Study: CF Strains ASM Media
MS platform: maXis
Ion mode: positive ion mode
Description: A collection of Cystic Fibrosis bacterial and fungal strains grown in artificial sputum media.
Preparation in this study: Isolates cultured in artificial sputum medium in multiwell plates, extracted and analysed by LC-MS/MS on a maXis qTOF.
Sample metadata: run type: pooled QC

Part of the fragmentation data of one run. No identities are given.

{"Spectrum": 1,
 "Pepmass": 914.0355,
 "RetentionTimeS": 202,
 "Mz": [196.876, 249.111, 251.990, 293.015, 293.059, 294.020, 295.016, 311.021, 314.993, 416.776, 510.881, 574.857, 591.881, 607.002, 634.889, 644.018, 644.885, 645.016, 650.911, 664.953, 665.025, 680.954, 708.639, 727.957, 742.683, 766.936, 782.904, 878.906],
 "rel_int": [1023, 1045, 959, 9999, 1215, 874, 2302, 917, 2004, 853, 1151, 917, 981, 895, 831, 2751, 874, 1642, 1279, 1407, 1066, 874, 831, 1215, 874, 1236, 1045, 917]}

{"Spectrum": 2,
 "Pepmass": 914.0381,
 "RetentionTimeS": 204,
 "Mz": [115.040, 209.113, 234.257, 253.029, 271.030, 293.016, 293.069, 294.025, 295.013, 347.077, 366.080, 426.970, 430.927, 482.806, 505.875, 513.995, 610.833, 644.024, 645.016, 647.012, 654.517, 667.375, 704.924, 731.651, 756.659, 773.749, 780.732, 804.900],
 "rel_int": [1152, 991, 737, 576, 1060, 9999, 945, 1083, 1337, 622, 760, 991, 1106, 1129, 1198, 1267, 599, 1936, 1405, 760, 760, 968, 876, 922, 737, 1060, 1129, 599]}

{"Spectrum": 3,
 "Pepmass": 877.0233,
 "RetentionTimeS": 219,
 "Mz": [215.978, 285.022, 307.004, 308.006, 309.003, 310.002, 310.256, 325.018, 325.055, 330.992, 356.123, 360.994, 389.005, 436.158, 458.877, 485.101, 497.065, 556.883, 560.275, 584.885, 587.031, 593.004, 593.948, 611.036, 629.974, 681.971, 714.780, 770.810],
 "rel_int": [538, 782, 9999, 1039, 3447, 611, 538, 758, 464, 538, 623, 538, 795, 770, 611, 489, 623, 575, 599, 550, 513, 489, 550, 501, 501, 489, 538, 477]}

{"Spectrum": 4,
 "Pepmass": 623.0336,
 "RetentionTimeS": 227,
 "Mz": [115.045, 153.968, 227.985, 248.916, 249.899, 289.942, 292.919, 316.949, 329.960, 331.954, 393.971, 395.970, 413.976, 415.981, 416.956, 455.989, 456.139, 457.987, 475.995, 476.999, 477.994, 480.999, 520.002, 540.010, 541.017, 547.467, 558.019, 623.032],
 "rel_int": [693, 805, 683, 876, 713, 866, 754, 703, 1182, 1764, 1131, 1386, 1192, 724, 1090, 3648, 693, 907, 1661, 1152, 3537, 724, 1203, 9999, 2212, 826, 4832, 7687]}

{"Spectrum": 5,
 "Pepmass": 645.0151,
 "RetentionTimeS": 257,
 "Mz": [80.041, 208.857, 223.049, 258.024, 265.180, 296.841, 332.951, 333.018, 333.065, 334.064, 335.065, 336.072, 337.110, 351.073, 352.997, 356.044, 414.263, 422.807, 440.903, 446.930, 461.042, 467.020, 511.056, 515.022, 534.007, 536.011, 547.196, 612.770],
 "rel_int": [805, 616, 629, 691, 717, 679, 554, 717, 9999, 1371, 717, 742, 1484, 616, 554, 503, 541, 604, 503, 604, 528, 541, 629, 591, 528, 516, 566, 591]}

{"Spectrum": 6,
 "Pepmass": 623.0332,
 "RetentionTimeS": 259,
 "Mz": [156.013, 156.078, 245.103, 311.083, 312.085, 313.078, 540.006, 623.035],
 "rel_int": [673, 802, 640, 9999, 1802, 518, 404, 587]}

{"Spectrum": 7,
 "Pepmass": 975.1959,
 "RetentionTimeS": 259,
 "Mz": [333.063, 355.046, 356.050, 357.043, 659.102, 660.099, 665.113],
 "rel_int": [2309, 9999, 1805, 575, 433, 496, 847]}

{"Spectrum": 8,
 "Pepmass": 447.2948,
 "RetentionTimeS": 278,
 "Mz": [80.947, 131.115, 186.906, 188.917, 188.963, 190.961, 200.052, 219.018, 226.937, 250.956, 256.169, 264.039, 266.880, 275.040, 284.905, 284.959, 286.040, 298.999, 299.987, 307.944, 316.886, 318.874, 321.018, 331.060, 348.994, 369.026, 374.949, 447.294],
 "rel_int": [981, 1365, 1172, 768, 1258, 895, 1578, 1023, 1088, 938, 768, 938, 768, 746, 981, 746, 917, 981, 1109, 853, 1109, 810, 1002, 810, 768, 874, 874, 9999]}

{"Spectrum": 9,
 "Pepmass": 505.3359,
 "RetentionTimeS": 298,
 "Mz": [117.070, 168.976, 207.120, 208.963, 220.270, 224.932, 233.133, 258.925, 274.895, 278.199, 279.196, 288.898, 290.021, 302.983, 312.942, 337.207, 337.895, 339.230, 342.817, 358.995, 372.045, 380.920, 393.211, 425.419, 448.049, 483.710, 500.897, 505.335],
 "rel_int": [1233, 1169, 823, 1493, 909, 866, 909, 952, 1061, 1991, 1061, 1212, 736, 1450, 1147, 1321, 801, 995, 823, 1039, 1169, 1082, 757, 1190, 1515, 1190, 1039, 9999]}

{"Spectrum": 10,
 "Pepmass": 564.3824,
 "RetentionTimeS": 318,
 "Mz": [110.072, 156.082, 189.054, 227.174, 240.918, 248.803, 248.976, 282.885, 318.927, 321.941, 341.982, 347.904, 359.915, 365.176, 408.863, 425.161, 432.864, 434.993, 451.227, 490.911, 492.908, 512.856, 524.996, 546.653, 560.083, 561.132, 564.391],
 "rel_int": [4437, 3126, 3064, 3501, 3626, 2625, 2564, 2500, 1626, 4812, 2438, 3688, 3439, 2877, 2312, 2376, 1689, 4252, 2625, 1563, 2877, 2063, 2689, 2813, 1813, 1750, 9999]}

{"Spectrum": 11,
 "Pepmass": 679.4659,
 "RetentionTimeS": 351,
 "Mz": [121.105, 123.120, 164.995, 199.134, 254.987, 333.173, 356.807, 414.919, 415.073, 424.903, 427.903, 442.780, 460.932, 469.098, 493.094, 496.778, 505.048, 516.676, 525.748, 536.992, 546.970, 549.176, 565.119, 566.864, 603.047, 677.411, 677.504, 679.457],
 "rel_int": [1138, 1263, 569, 584, 553, 537, 569, 821, 537, 553, 758, 821, 869, 853, 616, 553, 632, 711, 600, 537, 932, 600, 743, 916, 600, 1090, 711, 9999]}

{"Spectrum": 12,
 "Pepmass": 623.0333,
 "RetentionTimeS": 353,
 "Mz": [169.017, 244.731, 268.981, 289.940, 331.949, 332.951, 333.953, 336.117, 393.971, 413.977, 415.978, 416.981, 423.007, 455.988, 473.992, 475.995, 477.904, 477.991, 540.008, 540.088, 541.010, 543.955, 558.019, 559.009, 566.342, 587.777, 621.417, 623.032],
 "rel_int": [1981, 1101, 1054, 1069, 1526, 959, 1478, 1337, 3459, 1809, 1274, 1038, 1038, 2138, 1227, 1981, 1163, 4011, 7421, 1195, 2641, 1022, 1950, 1274, 1258, 1133, 1290, 9999]}

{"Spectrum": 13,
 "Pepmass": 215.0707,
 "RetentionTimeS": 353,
 "Mz": [97.992, 111.993, 115.053, 116.044, 124.112, 126.046, 128.064, 129.068, 142.068, 145.101, 154.068, 155.060, 156.080, 157.090, 167.074, 168.079, 169.077, 170.001, 181.087, 182.105, 183.966, 184.113, 184.146, 185.119, 186.825, 195.112, 200.108, 212.108],
 "rel_int": [912, 760, 828, 861, 946, 878, 1588, 1520, 1722, 1047, 1081, 861, 1706, 1520, 693, 794, 794, 693, 760, 693, 743, 9999, 861, 1605, 693, 1216, 980, 5268]}

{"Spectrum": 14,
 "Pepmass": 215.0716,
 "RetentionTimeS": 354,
 "Mz": [97.991, 103.000, 103.853, 113.966, 133.994, 152.062, 159.096, 164.979, 180.083, 182.092, 184.115, 187.075, 192.058, 198.061, 205.940, 211.896, 212.107, 213.107, 213.115],
 "rel_int": [1128, 716, 1258, 2690, 825, 716, 1258, 1540, 1128, 825, 9047, 781, 1214, 1627, 1301, 1150, 9999, 737, 1388]}

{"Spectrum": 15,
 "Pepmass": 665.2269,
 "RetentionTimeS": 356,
 "Mz": [53.995, 67.087, 267.969, 336.127, 342.118, 352.098, 353.098, 354.095],
 "rel_int": [402, 434, 459, 1568, 408, 9999, 1824, 1626]}

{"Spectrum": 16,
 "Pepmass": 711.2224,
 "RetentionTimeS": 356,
 "Mz": [260.174, 268.100, 286.101, 335.808, 336.124, 337.126, 339.670, 342.126, 357.159, 377.151, 389.079, 398.094, 398.145, 398.198, 398.251, 398.306, 399.093, 400.096, 401.680, 402.041, 415.430, 416.023, 416.102, 417.106, 418.135, 420.175, 638.093, 711.227],
 "rel_int": [483, 530, 618, 483, 6318, 1488, 546, 522, 467, 428, 467, 7743, 562, 594, 483, 633, 1703, 1322, 420, 451, 443, 451, 9999, 2169, 420, 499, 451, 720]}

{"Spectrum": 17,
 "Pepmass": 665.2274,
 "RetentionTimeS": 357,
 "Mz": [151.010, 189.051, 226.118, 276.311, 296.027, 319.094, 326.174, 336.122, 337.122, 338.129, 339.384, 340.102, 352.098, 353.098, 354.095, 355.089, 372.130, 409.668, 424.087, 446.030, 464.918, 482.797, 521.063, 535.758, 538.043, 622.036, 631.947, 655.397],
 "rel_int": [969, 870, 1047, 731, 889, 1008, 870, 1522, 1028, 731, 771, 1087, 9999, 4782, 2114, 712, 889, 1166, 790, 1127, 830, 751, 1047, 870, 909, 830, 790, 790]}

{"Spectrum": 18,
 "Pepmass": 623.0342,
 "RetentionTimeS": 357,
 "Mz": [144.002, 162.946, 265.942, 269.936, 311.944, 313.133, 331.950, 336.120, 352.001, 353.947, 374.023, 391.971, 393.972, 395.965, 413.981, 416.045, 416.975, 455.989, 457.980, 475.994, 477.987, 520.016, 523.725, 540.008, 558.007, 580.365, 602.032, 623.033],
 "rel_int": [1391, 1252, 1312, 1570, 1391, 1173, 2266, 1988, 1233, 1530, 1252, 1869, 2306, 1590, 1689, 1252, 1233, 2306, 2405, 2604, 3836, 1889, 1193, 6638, 2106, 1391, 1809, 9999]}

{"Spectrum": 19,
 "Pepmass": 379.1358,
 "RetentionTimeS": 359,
 "Mz": [193.140, 198.156, 205.102, 248.935, 268.095, 269.101, 280.069, 286.104, 294.108, 298.096, 305.080, 306.100, 308.090, 309.096, 314.089, 319.096, 326.091, 328.103, 330.092, 333.109, 336.123, 336.178, 337.128, 339.098, 339.142, 339.281, 342.121, 354.093],
 "rel_int": [959, 743, 899, 779, 2278, 1127, 623, 731, 695, 659, 779, 684, 659, 635, 635, 1643, 731, 1738, 911, 923, 9999, 731, 3740, 612, 635, 635, 1199, 635]}

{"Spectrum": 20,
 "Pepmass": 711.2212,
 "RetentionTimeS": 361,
 "Mz": [81.070, 142.945, 165.028, 191.019, 223.049, 240.098, 336.118, 337.125, 338.125, 398.094, 399.095, 402.996, 408.092, 416.100, 417.114, 418.101, 439.127, 440.129, 456.793, 470.049, 470.903, 501.298, 522.520, 553.268, 584.986, 592.021, 619.367, 635.073],
 "rel_int": [843, 902, 980, 1705, 902, 1078, 2254, 1608, 1020, 6962, 1608, 882, 1020, 9999, 1471, 1216, 1294, 1157, 941, 1196, 922, 1078, 863, 1137, 902, 1000, 1059, 1020]}

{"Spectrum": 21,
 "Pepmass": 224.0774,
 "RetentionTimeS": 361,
 "Mz": [88.100, 103.004, 109.067, 111.974, 112.989, 113.964, 117.934, 119.047, 125.073, 131.002, 135.013, 135.044, 135.985, 153.047, 163.044, 168.075, 179.061, 180.035, 182.951, 183.086, 184.114, 197.072, 204.104, 207.057, 208.053, 208.102, 212.110, 213.112],
 "rel_int": [2744, 2303, 2402, 1568, 2893, 1814, 1765, 2254, 2893, 3628, 2893, 2303, 1715, 2500, 2009, 2990, 9999, 2206, 2695, 1568, 5146, 2157, 2157, 3823, 2157, 1568, 8725, 3430]}

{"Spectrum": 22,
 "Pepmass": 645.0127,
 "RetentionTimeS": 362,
 "Mz": [268.098, 314.140, 333.112, 336.122],
 "rel_int": [2817, 1162, 503, 9999]}

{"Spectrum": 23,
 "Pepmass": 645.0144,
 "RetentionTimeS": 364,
 "Mz": [136.933, 193.101, 235.738, 240.144, 243.198, 262.949, 268.099, 285.103, 299.089, 315.144, 330.952, 334.099, 336.122, 336.179, 337.351, 346.178, 351.178, 374.773, 392.825, 409.229, 413.248, 430.040, 461.892, 478.996, 531.598, 578.040, 582.004, 622.056],
 "rel_int": [877, 482, 965, 570, 833, 833, 2470, 658, 1009, 877, 921, 716, 9999, 862, 570, 673, 746, 497, 629, 541, 804, 789, 789, 438, 702, 453, 687, 468]}

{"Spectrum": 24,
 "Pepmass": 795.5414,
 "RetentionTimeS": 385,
 "Mz": [117.092, 144.821, 176.022, 197.130, 225.108, 233.175, 242.151, 294.944, 311.705, 357.009, 385.001, 411.250, 422.398, 520.559, 531.093, 533.212, 572.029, 583.006, 649.856, 675.621, 676.944, 712.130, 729.823, 732.333, 759.362, 779.099, 791.586, 795.542],
 "rel_int": [1437, 1599, 1653, 1517, 1680, 1815, 1219, 1599, 1057, 1084, 1490, 1057, 1111, 1626, 1111, 1409, 1463, 1057, 1653, 1328, 1030, 1273, 1382, 1084, 1084, 1382, 1273, 9999]}

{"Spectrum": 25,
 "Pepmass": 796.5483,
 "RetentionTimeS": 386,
 "Mz": [130.102, 151.010, 184.077, 294.988, 338.100, 372.176, 399.166, 404.750, 409.040, 554.330, 588.747, 626.945, 635.555, 640.818, 656.792, 667.909, 678.005, 681.576, 728.761, 747.963, 757.042, 769.299, 775.010, 792.663, 793.632, 794.567, 794.831, 796.549],
 "rel_int": [2162, 1591, 1982, 1171, 931, 1651, 1111, 1352, 1261, 1471, 1321, 1081, 1382, 1321, 1412, 1171, 1111, 991, 1261, 1111, 1892, 2282, 1021, 1352, 1531, 961, 1081, 9999]}

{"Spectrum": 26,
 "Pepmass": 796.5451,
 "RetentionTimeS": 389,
 "Mz": [123.003, 165.013, 177.139, 201.088, 272.134, 285.993, 316.907, 342.158, 347.144, 411.900, 442.968, 458.230, 527.303, 531.043, 531.799, 553.703, 581.007, 585.284, 593.188, 601.924, 610.052, 623.158, 637.194, 648.853, 705.996, 735.080, 755.659, 796.549],
 "rel_int": [2807, 2705, 2909, 1940, 1888, 2296, 2042, 2755, 2807, 2909, 2705, 2705, 2348, 3624, 2092, 2961, 2705, 2144, 1940, 2092, 2246, 2807, 2246, 1734, 1888, 1786, 2042, 9999]}

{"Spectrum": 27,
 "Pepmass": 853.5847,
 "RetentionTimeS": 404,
 "Mz": [151.008, 175.132, 203.024, 208.013, 221.988, 230.252, 241.978, 274.964, 308.757, 368.374, 492.180, 546.965, 581.017, 614.884, 690.887, 716.477, 734.967, 776.007, 792.602, 795.582, 796.726, 808.015, 809.010, 809.112, 814.221, 837.700, 851.803, 853.583],
 "rel_int": [815, 1014, 634, 996, 1268, 833, 1123, 779, 887, 634, 833, 797, 1014, 688, 724, 779, 580, 761, 652, 634, 1160, 580, 688, 1033, 960, 942, 1268, 9999]}

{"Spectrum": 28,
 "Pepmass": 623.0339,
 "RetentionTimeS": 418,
 "Mz": [90.933, 105.989, 123.999, 165.938, 184.077, 242.847, 291.939, 311.948, 351.963, 357.291, 360.726, 378.836, 393.975, 394.292, 413.980, 415.975, 455.988, 457.984, 475.999, 477.991, 519.988, 538.013, 540.005, 541.005, 556.663, 558.021, 621.412, 623.034],
 "rel_int": [1050, 1034, 1574, 1034, 954, 1034, 1383, 1002, 1161, 1050, 954, 954, 2498, 970, 1479, 2226, 1288, 1352, 2242, 4626, 1129, 1081, 9999, 1861, 954, 5216, 1352, 9634]}

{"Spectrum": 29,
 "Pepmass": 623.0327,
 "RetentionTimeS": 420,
 "Mz": [125.995, 204.981, 247.934, 265.968, 269.943, 274.948, 278.317, 329.959, 333.958, 351.962, 354.250, 371.967, 391.980, 393.967, 395.968, 402.031, 415.973, 455.994, 457.985, 475.991, 477.992, 520.351, 540.007, 542.011, 558.018, 559.021, 621.295, 623.035],
 "rel_int": [1619, 933, 896, 896, 957, 785, 933, 846, 1460, 761, 797, 797, 748, 1374, 1067, 748, 933, 2109, 834, 1644, 3716, 748, 9999, 761, 2514, 1962, 773, 6993]}

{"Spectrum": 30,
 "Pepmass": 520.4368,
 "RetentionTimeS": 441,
 "Mz": [99.120, 125.004, 149.028, 155.107, 164.931, 198.862, 216.153, 235.098, 242.256, 242.287, 243.293, 243.740, 261.147, 274.829, 298.093, 301.142, 306.937, 326.799, 326.835, 328.926, 377.193, 381.087, 474.213, 477.187],
 "rel_int": [967, 1166, 583, 700, 783, 750, 1083, 967, 933, 9999, 1367, 500, 650, 700, 800, 500, 950, 550, 567, 633, 1050, 750, 800, 666]}

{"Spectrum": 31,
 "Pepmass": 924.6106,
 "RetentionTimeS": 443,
 "Mz": [127.041, 162.079, 268.278, 288.078, 301.143, 302.148, 303.156, 314.280, 328.927, 337.271, 366.141, 422.260, 453.942, 510.778, 591.547, 593.561, 601.461, 609.225, 613.642, 677.974, 834.533, 848.893, 878.481, 884.543, 918.171, 921.050, 922.009, 923.015],
 "rel_int": [518, 551, 698, 540, 2362, 1046, 619, 484, 663, 518, 619, 506, 675, 698, 641, 956, 540, 540, 652, 540, 484, 551, 495, 529, 574, 529, 9999, 2452]}

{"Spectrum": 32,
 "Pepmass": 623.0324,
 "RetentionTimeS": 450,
 "Mz": [111.006, 125.994, 238.021, 245.765, 246.985, 247.936, 289.944, 331.952, 352.949, 353.996, 389.182, 393.972, 413.983, 415.971, 434.991, 455.985, 456.982, 475.991, 476.992, 477.985, 478.986, 539.662, 540.008, 540.138, 541.007, 558.013, 559.026, 623.030],
 "rel_int": [1262, 1934, 1007, 943, 1151, 959, 1598, 1614, 1502, 959, 1086, 1454, 1982, 2237, 1166, 1773, 1022, 1406, 1262, 5784, 1022, 1070, 7842, 1038, 2683, 5751, 1103, 9999]}

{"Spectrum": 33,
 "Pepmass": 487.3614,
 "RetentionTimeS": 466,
 "Mz": [111.080, 205.128, 231.086, 242.866, 243.176, 247.129, 280.154, 287.714, 309.009, 347.689, 382.365, 390.084, 421.199, 423.756, 429.228, 434.060, 454.256, 457.222, 468.568, 479.984, 482.142, 487.362],
 "rel_int": [1710, 974, 855, 974, 1354, 1021, 1283, 950, 1306, 807, 1116, 618, 1426, 879, 1069, 618, 903, 1211, 926, 546, 665, 9999]}

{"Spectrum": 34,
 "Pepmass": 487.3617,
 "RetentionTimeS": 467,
 "Mz": [133.101, 138.905, 154.121, 162.946, 168.027, 235.138, 242.269, 266.987, 277.082, 280.890, 285.194, 293.182, 318.899, 348.412, 349.928, 371.168, 383.201, 423.355, 444.342, 466.252, 473.305, 485.045, 485.404, 487.362],
 "rel_int": [740, 780, 1020, 920, 640, 1080, 880, 920, 520, 920, 940, 860, 800, 800, 600, 740, 1240, 680, 880, 840, 700, 640, 740, 9999]}

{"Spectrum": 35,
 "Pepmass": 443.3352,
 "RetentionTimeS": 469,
 "Mz": [134.073, 146.987, 149.029, 212.032, 218.140, 219.115, 233.191, 241.070, 252.167, 310.986, 315.038, 319.162, 321.243, 324.325, 325.148, 327.252, 341.214, 373.750, 375.990, 400.235, 441.376, 443.335],
 "rel_int": [871, 998, 908, 1034, 925, 1070, 871, 1161, 581, 490, 708, 871, 1180, 1016, 526, 454, 798, 454, 690, 526, 1016, 9999]}

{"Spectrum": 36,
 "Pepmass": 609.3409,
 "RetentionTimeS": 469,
 "Mz": [218.924, 241.011, 243.133, 265.174, 306.763, 309.820, 311.983, 312.134, 317.856, 327.051, 339.293, 349.147, 355.021, 357.238, 379.227, 385.215, 396.269, 418.091, 433.443, 449.776, 506.353, 580.375, 595.247, 609.345],
 "rel_int": [843, 820, 1207, 1093, 1139, 911, 1139, 1207, 956, 911, 1002, 1002, 865, 820, 980, 729, 592, 1185, 1025, 1116, 774, 774, 1367, 9999]}

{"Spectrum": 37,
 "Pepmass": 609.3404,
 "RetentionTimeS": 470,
 "Mz": [140.016, 173.133, 191.098, 215.036, 233.194, 255.063, 265.255, 294.804, 297.116, 319.226, 326.961, 342.302, 343.222, 360.881, 378.055, 385.243, 392.058, 407.807, 438.287, 448.361, 458.796, 490.026, 538.453, 542.270, 576.851, 602.818, 607.595, 609.344],
 "rel_int": [751, 619, 817, 778, 514, 685, 724, 685, 936, 382, 698, 527, 606, 501, 646, 514, 606, 593, 778, 448, 632, 422, 501, 461, 712, 382, 698, 9999]}

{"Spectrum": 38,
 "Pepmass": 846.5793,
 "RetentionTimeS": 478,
 "Mz": [111.117, 124.993, 131.067, 141.133, 145.027, 151.150, 184.075, 203.129, 290.035, 301.970, 353.286, 375.239, 387.137, 420.265, 528.993, 584.957, 594.932, 661.602, 662.621, 698.968, 724.480, 726.552, 791.545, 807.971, 811.104, 842.944, 843.539, 846.572],
 "rel_int": [1700, 1179, 1043, 1066, 1565, 1247, 9999, 1247, 975, 1520, 1269, 998, 1111, 975, 998, 1745, 1202, 1383, 1904, 1111, 1111, 1157, 1496, 1111, 1361, 1451, 1020, 1066]}

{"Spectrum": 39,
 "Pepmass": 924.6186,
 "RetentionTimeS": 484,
 "Mz": [153.160, 162.075, 163.093, 209.001, 239.240, 242.176, 279.266, 281.050, 295.224, 313.269, 319.940, 334.096, 355.940, 591.532, 591.584, 591.630, 592.541, 612.377, 634.603, 736.725, 749.492, 749.895, 763.609, 838.685, 867.961, 922.011, 922.135, 923.014],
 "rel_int": [614, 614, 624, 560, 614, 635, 646, 506, 474, 549, 678, 538, 495, 2636, 678, 474, 743, 517, 463, 517, 527, 517, 495, 506, 495, 9999, 754, 1808]}

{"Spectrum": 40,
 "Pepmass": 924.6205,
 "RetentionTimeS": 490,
 "Mz": [142.945, 162.074, 164.926, 166.954, 184.068, 189.125, 239.907, 248.001, 264.275, 265.142, 291.200, 310.240, 334.080, 353.061, 470.231, 483.173, 544.865, 591.532, 591.664, 592.535, 592.868, 723.479, 741.724, 750.563, 763.496, 789.979, 922.005, 923.009],
 "rel_int": [655, 694, 578, 694, 810, 938, 604, 578, 784, 617, 630, 565, 565, 630, 630, 681, 617, 3213, 732, 1324, 784, 797, 604, 604, 578, 1260, 9999, 3803]}

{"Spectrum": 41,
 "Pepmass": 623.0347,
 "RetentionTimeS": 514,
 "Mz": [121.112, 129.091, 259.140, 262.156, 264.271, 267.182, 287.953, 289.952, 290.116, 307.958, 333.953, 338.806, 353.966, 363.996, 367.173, 393.975, 413.980, 414.964, 415.977, 455.987, 475.988, 477.993, 479.018, 493.995, 540.008, 541.017, 558.013, 623.032],
 "rel_int": [1083, 1083, 1376, 1046, 1468, 1321, 1046, 1046, 1119, 1284, 1193, 1046, 1119, 1743, 1119, 2716, 1468, 1578, 1560, 2404, 2330, 4000, 1303, 1064, 5687, 1743, 3616, 9999]}

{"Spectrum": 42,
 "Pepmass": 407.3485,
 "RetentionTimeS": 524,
 "Mz": [82.063, 86.095, 124.999, 136.124, 141.882, 155.078, 183.110, 184.074, 185.076, 198.915, 223.094, 224.164, 233.194, 246.720, 262.253, 264.272, 264.304, 265.272, 271.243, 303.083, 331.162, 335.219, 367.386, 370.383, 390.976, 405.166, 405.351, 407.346],
 "rel_int": [1977, 1476, 1504, 1142, 975, 1365, 1282, 9999, 1810, 1560, 1476, 1699, 752, 2033, 975, 4289, 474, 1282, 1282, 1031, 1114, 947, 1142, 891, 1727, 947, 1170, 1003]}

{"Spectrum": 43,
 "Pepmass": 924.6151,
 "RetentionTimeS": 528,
 "Mz": [121.099, 162.078, 163.101, 184.107, 185.951, 266.867, 279.280, 327.742, 336.100, 353.310, 353.349, 381.813, 407.759, 414.786, 427.439, 485.246, 590.577, 591.540, 592.536, 592.582, 593.547, 593.567, 677.987, 724.486, 921.604, 922.011, 923.012, 924.621],
 "rel_int": [968, 3569, 726, 1089, 832, 802, 787, 771, 802, 938, 756, 756, 832, 983, 847, 771, 711, 4250, 2481, 878, 1256, 1074, 802, 787, 1271, 9999, 3903, 2435]}

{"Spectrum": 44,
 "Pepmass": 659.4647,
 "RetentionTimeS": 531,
 "Mz": [117.095, 118.891, 133.089, 181.080, 186.119, 187.121, 215.152, 249.114, 270.709, 283.153, 291.218, 292.243, 313.203, 325.249, 376.753, 402.254, 495.278, 511.551, 541.400, 546.356, 551.321, 557.231, 561.354, 599.683, 601.500, 607.389, 623.088, 659.474],
 "rel_int": [4604, 4245, 5468, 3237, 4101, 5107, 5180, 3669, 4172, 3166, 3022, 4963, 3525, 4245, 3022, 5180, 5756, 3596, 3166, 2949, 8847, 3596, 2949, 3669, 3166, 9999, 2878, 4604]}

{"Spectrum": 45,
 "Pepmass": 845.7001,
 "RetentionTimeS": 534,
 "Mz": [86.097, 139.034, 169.103, 178.120, 184.076, 185.078, 271.246, 305.980, 309.299, 397.369, 419.173, 457.290, 608.384, 631.422, 657.561, 659.617, 660.598, 661.616, 662.613, 662.709, 703.600, 723.549, 724.490, 755.418, 783.628, 785.571, 788.661, 845.699],
 "rel_int": [940, 812, 698, 812, 9999, 1196, 983, 854, 897, 698, 769, 869, 712, 854, 741, 1083, 798, 1182, 784, 769, 726, 741, 698, 698, 741, 741, 869, 1382]}

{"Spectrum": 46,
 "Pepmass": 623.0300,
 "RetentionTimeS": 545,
 "Mz": [110.998, 115.091, 134.036, 155.055, 236.239, 242.293, 243.939, 248.924, 252.274, 264.272, 265.275, 266.286, 274.932, 282.280, 289.947, 327.821, 370.035, 381.172, 393.977, 402.936, 433.973, 455.989, 475.998, 477.992, 540.002, 558.017, 602.012, 623.029],
 "rel_int": [1038, 1246, 1229, 986, 1229, 952, 1021, 1298, 2285, 3598, 1609, 1004, 1142, 2337, 1038, 1056, 1350, 1211, 1522, 1471, 1056, 1505, 1505, 1436, 9999, 1367, 1073, 6921]}

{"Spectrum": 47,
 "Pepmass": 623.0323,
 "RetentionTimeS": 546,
 "Mz": [115.085, 168.003, 188.975, 246.985, 247.935, 264.270, 265.273, 267.234, 269.941, 282.287, 287.949, 289.950, 297.194, 334.931, 349.955, 351.952, 393.975, 415.973, 455.988, 475.993, 478.991, 507.857, 540.006, 541.009, 558.021, 604.614, 621.419, 623.037],
 "rel_int": [1541, 1737, 1541, 1877, 1541, 9614, 1877, 1654, 1569, 2269, 1737, 2158, 1625, 1569, 2017, 1710, 1569, 2970, 3167, 5183, 1597, 1933, 9999, 1850, 6949, 1850, 2129, 8852]}

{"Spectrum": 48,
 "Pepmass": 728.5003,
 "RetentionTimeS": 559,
 "Mz": [108.085, 117.094, 145.090, 157.102, 175.140, 184.075, 186.124, 202.109, 215.146, 273.697, 331.231, 369.286, 394.289, 417.336, 430.271, 563.173, 589.521, 590.517, 591.470, 591.531, 606.563, 627.534, 628.537, 685.432, 685.583, 686.438, 687.448, 726.501],
 "rel_int": [1455, 3049, 1339, 1247, 1385, 3210, 1986, 1525, 1224, 3049, 1316, 1662, 1571, 1548, 1455, 1432, 3186, 3696, 1362, 2379, 2286, 1316, 1848, 9999, 1293, 6210, 2978, 1548]}

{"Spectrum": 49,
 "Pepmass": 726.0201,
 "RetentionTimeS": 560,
 "Mz": [108.085, 115.081, 117.091, 138.907, 161.134, 164.013, 175.135, 186.125, 215.149, 233.173, 234.172, 290.739, 302.211, 372.241, 434.151, 447.279, 454.446, 502.567, 563.371, 589.566, 589.573, 608.401, 610.420, 663.463, 665.462, 685.435, 686.439, 687.442],
 "rel_int": [1787, 1855, 3506, 1402, 1606, 1471, 3664, 5585, 1471, 1742, 1380, 1380, 1651, 1335, 1402, 1493, 1471, 1606, 1380, 1312, 2126, 1538, 1448, 2489, 1697, 9999, 3574, 1787]}

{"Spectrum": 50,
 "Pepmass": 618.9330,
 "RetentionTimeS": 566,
 "Mz": [87.045, 115.079, 117.093, 161.018, 175.137, 176.136, 204.127, 263.110, 264.269, 265.272, 282.285, 292.114, 359.169, 393.981, 401.740, 421.888, 446.939, 465.025, 479.014, 480.572, 505.527, 529.519, 540.003, 540.086, 586.603, 604.595, 615.580, 616.421],
 "rel_int": [1229, 1597, 1474, 1229, 1278, 1278, 1424, 1327, 9999, 2088, 1474, 1572, 1720, 1229, 1499, 1450, 1400, 1327, 1572, 1474, 1523, 1278, 2040, 1278, 1965, 3979, 1965, 1400]}

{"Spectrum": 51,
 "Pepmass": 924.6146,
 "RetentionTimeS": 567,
 "Mz": [162.077, 184.089, 260.168, 261.166, 305.985, 313.281, 334.084, 353.307, 354.309, 499.195, 532.364, 537.817, 568.209, 575.510, 591.012, 591.538, 592.536, 593.527, 600.492, 760.602, 782.550, 921.723, 922.012, 922.135, 922.610, 923.013, 924.615, 924.623],
 "rel_int": [2693, 624, 1756, 603, 1330, 873, 540, 779, 613, 779, 603, 686, 624, 561, 644, 4553, 1830, 831, 655, 540, 925, 613, 9999, 624, 613, 2214, 1237, 1434]}
